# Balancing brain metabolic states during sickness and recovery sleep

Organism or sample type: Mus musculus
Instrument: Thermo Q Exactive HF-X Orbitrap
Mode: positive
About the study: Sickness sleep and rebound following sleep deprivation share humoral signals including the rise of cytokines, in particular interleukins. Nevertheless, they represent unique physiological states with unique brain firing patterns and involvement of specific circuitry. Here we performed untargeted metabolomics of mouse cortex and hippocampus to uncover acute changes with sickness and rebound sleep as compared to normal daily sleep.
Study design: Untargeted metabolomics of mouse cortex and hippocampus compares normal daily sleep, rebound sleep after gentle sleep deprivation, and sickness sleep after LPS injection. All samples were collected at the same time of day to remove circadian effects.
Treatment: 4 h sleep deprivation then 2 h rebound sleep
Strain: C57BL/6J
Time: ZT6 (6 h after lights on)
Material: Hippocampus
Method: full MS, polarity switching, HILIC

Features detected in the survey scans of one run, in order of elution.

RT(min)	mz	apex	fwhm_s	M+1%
10.44	589.0437	1.1e6	9	17
10.44	502.9860	7.0e5	9	-
10.44	665.0384	4.9e5	7	-
10.46	584.0883	3.3e6	8	14
10.46	193.9978	2.7e6	33	-
10.46	580.9729	1.2e6	10	-
10.46	426.9910	8.1e5	15	10
10.46	809.0111	4.0e5	7	-
10.48	194.0846	4.5e6	9	-
10.48	122.0811	3.0e6	7	-
10.48	136.0618	2.8e6	67	-
10.50	291.1296	3.6e6	8	9
10.51	346.1257	7.3e5	8	11
10.51	212.1010	6.1e5	47	-
10.53	529.9846	9.0e5	9	-
10.53	683.9660	3.9e5	8	-
10.55	431.1020	6.4e6	9	9
10.55	422.0356	2.2e6	9	9
10.55	427.0948	9.7e5	9	11
10.55	529.9720	7.7e5	8	25
10.55	768.0668	6.7e5	8	25
10.55	871.0602	4.9e5	7	42
10.55	212.1025	4.1e5	16	-
10.57	152.0567	5.3e6	9	5
10.57	194.0846	4.3e6	6	-
10.57	727.1226	1.0e6	7	24
10.57	262.0504	4.5e5	27	-
10.57	442.0423	4.0e5	9	-
10.57	618.0722	3.3e5	10	-
10.57	365.0620	3.0e5	8	-
10.59	156.0768	4.1e6	12	-
10.59	386.0468	1.4e6	10	11
10.59	540.0289	9.2e5	8	13
10.59	538.0829	5.6e5	9	26
10.59	522.0086	3.0e5	9	-
10.61	122.0811	3.1e6	15	5
10.61	177.0507	3.6e5	7	-
10.66	242.6418	2.8e6	10	20
10.66	243.0739	2.1e6	11	-
10.68	744.0819	1.2e6	9	32
10.68	372.5445	8.4e5	9	-
10.68	320.1084	3.5e5	8	-
10.70	278.0633	3.5e6	7	7
10.70	135.1015	2.5e6	14	-
10.70	283.0186	2.5e6	7	6
10.70	521.0662	1.5e6	7	10
10.70	127.0389	1.4e6	8	-
10.70	225.0157	1.3e6	8	-
10.70	207.0053	6.4e5	6	-
10.70	339.0139	5.1e5	7	-
10.70	458.9823	4.6e5	7	-
10.70	298.9926	4.2e5	8	-
10.70	109.0284	3.0e5	8	-
10.72	205.1182	6.7e5	7	-
10.72	234.0770	4.9e5	16	-
10.72	360.1496	3.5e5	10	-
10.72	543.0481	2.9e5	5	-
10.74	343.0534	1.8e6	5	-
10.74	375.1142	4.8e5	7	-
10.74	205.0025	4.2e5	8	-
10.74	565.1271	3.5e5	5	-
10.74	827.9211	3.3e5	6	89
10.76	263.0871	2.8e6	7	-
10.76	122.0811	2.8e6	47	-
10.76	408.1607	2.7e6	6	17
10.76	135.1015	2.6e6	9	10
10.76	437.0005	2.3e6	8	-
10.76	631.1698	2.3e6	3	-
10.76	609.1879	1.3e6	4	-
10.76	404.0251	8.6e5	7	-
10.76	212.0902	4.7e5	6	-
10.76	254.9483	4.2e5	8	-
10.76	236.9377	3.6e5	9	-
10.76	613.1584	3.4e5	6	-
10.78	118.0862	6.4e6	18	-
10.78	84.0444	6.3e6	7	3
10.78	287.0870	2.9e6	7	11
10.78	102.0549	2.4e6	7	-
10.78	552.8444	1.6e6	4	-
10.78	657.0249	1.3e6	4	-
10.78	621.5677	1.3e6	4	-
10.78	709.9329	1.2e6	31	-
10.78	709.7896	1.1e6	27	-
10.78	76.2730	1.0e6	7	-
10.78	158.0448	9.8e5	9	-
10.78	88.0393	8.6e5	6	-
10.78	76.2737	7.7e5	8	-
10.78	306.0952	6.9e5	8	-
10.78	269.0764	5.8e5	8	-
10.78	245.0766	5.3e5	7	-
10.78	212.0890	5.3e5	9	-
10.78	136.0393	4.8e5	6	-
10.78	394.8908	4.4e5	4	-
10.78	709.6467	4.1e5	6	-
10.78	169.1223	3.4e5	82	-
10.80	241.0816	1.0e6	7	-
10.80	95.9957	7.8e5	14	-
10.80	621.8191	5.2e5	32	-
10.81	187.0002	2.0e6	8	-
10.81	362.9637	7.2e5	7	-
10.83	257.9774	2.0e6	16	-
10.83	352.9120	7.4e5	11	-
10.83	315.9414	6.3e5	27	-
10.83	140.9947	5.5e5	7	-
10.83	204.0266	5.3e5	4	-
10.83	146.9803	5.1e5	93	-
10.85	258.1099	3.2e6	6	-
10.85	415.9306	3.0e6	12	12
10.85	392.9147	1.7e6	13	-
10.85	726.8313	1.6e6	9	21
10.85	545.9254	1.0e6	12	-
10.85	348.0698	8.9e5	7	-
10.85	581.8100	7.5e5	8	-
10.85	902.7959	7.1e5	18	-
10.85	177.6575	6.9e5	19	-
10.85	314.9436	6.6e5	18	-
10.85	123.0402	6.4e5	32	-
10.85	176.2886	6.4e5	12	-
10.85	735.3563	4.9e5	14	-
10.87	88.2322	5.4e6	12	-
10.87	196.0019	5.0e6	19	-
10.87	550.8679	4.7e6	12	12
10.87	374.9040	3.3e6	14	16
10.87	239.9669	2.1e6	14	16
10.87	194.9817	1.8e6	18	-
10.87	194.9947	1.7e6	16	-
10.87	710.0763	1.5e6	15	-
10.87	140.0106	1.4e6	16	-
10.87	144.9821	1.0e6	140	-
10.87	132.2228	7.4e5	11	-
10.87	721.8885	6.8e5	7	-
10.87	621.0662	6.4e5	8	-
10.87	132.2244	6.3e5	10	-
10.87	354.8708	4.3e5	17	-
10.87	78.3165	4.1e5	12	-
10.87	104.1069	4.0e5	9	-
10.87	238.9826	3.8e5	6	-
10.87	897.8519	3.3e5	14	-
10.87	160.9648	3.2e5	13	-
10.87	78.3171	3.0e5	11	-
10.87	78.9937	3.0e5	10	-
10.89	88.2331	4.1e6	12	-
10.89	95.9966	2.3e6	13	-
10.89	140.9495	6.2e5	9	-
10.89	171.1380	6.1e5	9	-
10.89	584.8182	5.9e5	10	-
10.89	80.9731	4.5e5	11	-
10.89	408.8544	3.7e5	14	-
10.89	585.8163	3.7e5	10	-
10.89	351.0144	3.4e5	18	-
10.91	393.9196	9.3e5	17	-
10.91	238.0377	7.3e5	8	-
10.91	97.0048	6.8e5	11	-
10.91	352.9635	5.9e5	6	-
10.91	291.0818	5.0e5	9	-
10.91	172.0967	4.1e5	21	-
10.91	464.1429	4.0e5	35	-
10.91	95.0855	3.4e5	22	-
10.91	410.9456	3.4e5	17	-
10.91	119.0855	2.9e5	36	-
10.93	176.9747	6.4e6	16	6
10.93	176.9770	4.6e6	10	-
10.93	195.0010	4.0e6	20	-
10.93	193.9923	3.1e6	10	-
10.93	194.0018	2.7e6	16	13
10.93	352.9512	1.9e6	10	-
10.93	352.8836	1.8e6	13	-
10.93	194.0044	1.8e6	10	-
10.93	176.9846	1.5e6	13	-
10.93	621.4428	1.4e6	14	-
10.93	621.5682	1.2e6	10	-
10.93	176.9619	1.2e6	17	-
10.93	193.9872	6.5e5	14	-
10.93	194.0129	6.2e5	13	-
10.93	194.0084	5.3e5	14	-
10.93	409.8519	4.4e5	13	-
10.93	200.9906	4.3e5	13	-
10.93	355.9424	3.6e5	8	-
10.94	176.9513	5.0e6	16	-
10.94	194.0189	2.7e6	14	-
10.94	613.1583	1.9e6	9	23
10.94	552.8563	1.9e6	16	-
10.94	219.0009	1.4e6	23	-
10.94	176.9557	1.0e6	12	-
10.94	308.0805	1.0e6	9	-
10.94	709.6463	5.5e5	19	-
10.94	352.9071	4.4e5	10	-
10.94	828.0872	4.4e5	17	-
10.94	193.2139	3.0e5	17	-
10.96	220.0019	5.9e5	14	-
10.96	241.9643	5.2e5	13	-
10.96	195.1226	4.3e5	27	-
10.98	352.9245	1.9e6	11	-
10.98	176.9288	7.0e5	20	-
10.98	176.9412	4.0e5	16	-
10.98	193.1335	3.7e5	76	-
10.98	193.9489	3.5e5	13	-
11.00	376.8928	2.4e6	23	-
11.00	277.1027	6.4e5	9	-
11.00	488.3941	4.0e5	66	-
